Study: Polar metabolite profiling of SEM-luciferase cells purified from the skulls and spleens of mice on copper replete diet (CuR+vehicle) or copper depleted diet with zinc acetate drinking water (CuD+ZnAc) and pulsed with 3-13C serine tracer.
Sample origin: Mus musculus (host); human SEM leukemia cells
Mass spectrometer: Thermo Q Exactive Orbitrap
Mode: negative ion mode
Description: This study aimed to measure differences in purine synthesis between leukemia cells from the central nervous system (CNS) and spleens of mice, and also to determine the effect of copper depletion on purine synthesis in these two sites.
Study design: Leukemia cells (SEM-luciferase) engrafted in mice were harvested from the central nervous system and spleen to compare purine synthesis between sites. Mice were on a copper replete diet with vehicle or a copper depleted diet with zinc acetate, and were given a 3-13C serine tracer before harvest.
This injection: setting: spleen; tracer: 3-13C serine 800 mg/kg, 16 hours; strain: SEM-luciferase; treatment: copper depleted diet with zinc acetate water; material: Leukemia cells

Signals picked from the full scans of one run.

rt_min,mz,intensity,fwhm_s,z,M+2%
0.24,94.981,8.5e6,5,-,-
0.49,94.981,9.4e6,15,-,-
0.69,94.981,1.0e7,11,-,-
0.75,135.945,3.5e6,12,-,-
0.88,94.981,1.1e7,18,-,-
1.08,94.981,1.2e7,11,-,-
1.16,135.945,3.7e6,21,-,-
1.31,94.981,1.3e7,15,-,-
1.39,135.945,4.0e6,14,-,-
1.51,175.025,4.9e6,144,-,-
1.51,135.945,4.1e6,82,-,-
1.68,810.535,4.8e6,17,1,29
1.70,885.556,1.4e7,18,1,16
1.70,788.552,3.7e6,25,1,-
1.72,786.536,3.7e6,18,1,-
1.74,297.154,4.4e6,134,-,-
1.76,283.265,2.5e7,16,1,2
1.76,281.249,5.3e6,17,-,-
1.78,255.234,2.6e7,18,1,2
1.78,332.007,5.5e6,22,-,-
1.78,364.987,4.3e6,22,1,18
1.78,265.148,3.6e6,16,1,-
1.80,422.998,3.7e8,22,1,8
1.80,379.008,3.0e8,22,1,9
1.80,226.019,1.1e8,23,-,-
1.80,153.997,6.9e7,29,-,-
1.80,333.015,2.8e7,22,1,20
1.80,242.013,2.2e7,22,1,5
1.80,306.986,2.0e7,22,1,-
1.80,350.976,1.7e7,22,1,10
1.80,847.007,1.3e7,17,1,26
1.80,347.036,5.1e6,22,1,-
1.80,349.010,4.4e6,22,-,-
1.81,293.177,2.6e7,17,1,-
1.81,309.172,9.3e6,17,1,-
1.81,227.202,6.6e6,18,1,-
1.87,94.981,1.4e7,8,-,-
1.89,227.022,1.1e7,23,-,-
1.89,374.246,7.8e6,20,1,-
1.89,381.013,4.5e6,21,-,-
1.91,547.964,1.3e7,15,1,41
1.91,228.014,4.8e6,24,1,-
1.91,538.155,3.6e6,21,1,-
1.97,157.124,7.4e6,22,-,-
1.97,454.970,5.4e6,23,-,-
1.97,155.001,4.1e6,30,-,-
2.04,242.177,2.5e7,17,1,1
2.06,94.981,1.6e7,40,-,-
2.08,143.108,4.6e6,18,1,-
2.14,257.982,1.1e7,5,1,-
2.14,394.967,7.1e6,5,-,-
2.14,228.161,5.6e6,11,1,-
2.14,274.003,3.6e6,5,-,-
2.14,226.182,3.5e6,18,-,-
2.16,106.041,5.7e6,5,-,-
2.20,115.077,6.8e6,7,1,-
2.22,138.020,4.9e6,10,-,-
2.24,503.983,3.9e6,14,1,-
2.26,257.982,3.8e7,5,1,11
2.26,394.966,2.6e7,5,1,-
2.26,135.057,1.6e7,13,1,-
2.26,107.037,1.3e7,5,-,-
2.26,106.041,1.0e7,3,-,-
2.26,132.057,6.1e6,5,-,-
2.26,145.052,5.4e6,8,-,-
2.26,138.986,4.9e6,5,-,-
2.26,121.052,4.8e6,5,-,-
2.26,163.063,4.7e6,5,-,-
2.26,131.037,4.3e6,8,-,-
2.26,171.068,3.9e6,5,-,-
2.26,192.013,3.6e6,14,1,-
2.27,155.986,3.3e7,11,1,32
2.27,161.036,1.0e7,11,1,-
2.27,199.976,1.0e7,10,1,31
2.27,141.983,6.2e6,11,1,36
2.33,120.999,8.0e6,13,-,-
2.43,646.989,1.8e7,13,1,16
2.50,170.002,2.5e7,13,1,31
2.54,222.982,7.5e7,38,1,4
2.54,179.996,1.9e7,45,1,-
2.54,136.994,6.7e6,24,-,-
2.58,120.999,1.0e7,18,-,-
2.62,138.986,1.1e7,7,-,-
2.64,446.973,7.8e7,33,1,8
2.64,121.030,8.1e6,14,1,-
2.64,366.971,7.2e6,14,-,-
2.64,397.948,4.0e6,20,-,-
2.66,94.981,1.4e7,8,-,-
2.70,120.999,1.1e7,16,1,-
2.70,122.007,5.6e6,44,-,-
2.71,148.994,8.2e7,44,1,5
2.71,150.002,1.4e7,41,1,5
2.71,136.004,1.2e7,6,-,-
2.71,180.988,1.2e7,44,1,-
2.71,136.994,7.6e6,21,1,-
2.71,161.990,7.5e6,41,1,-
2.71,220.019,6.0e6,44,1,7
2.73,178.993,2.5e8,44,-,-
2.73,193.008,7.0e7,46,1,-
2.73,164.989,4.8e7,44,1,4
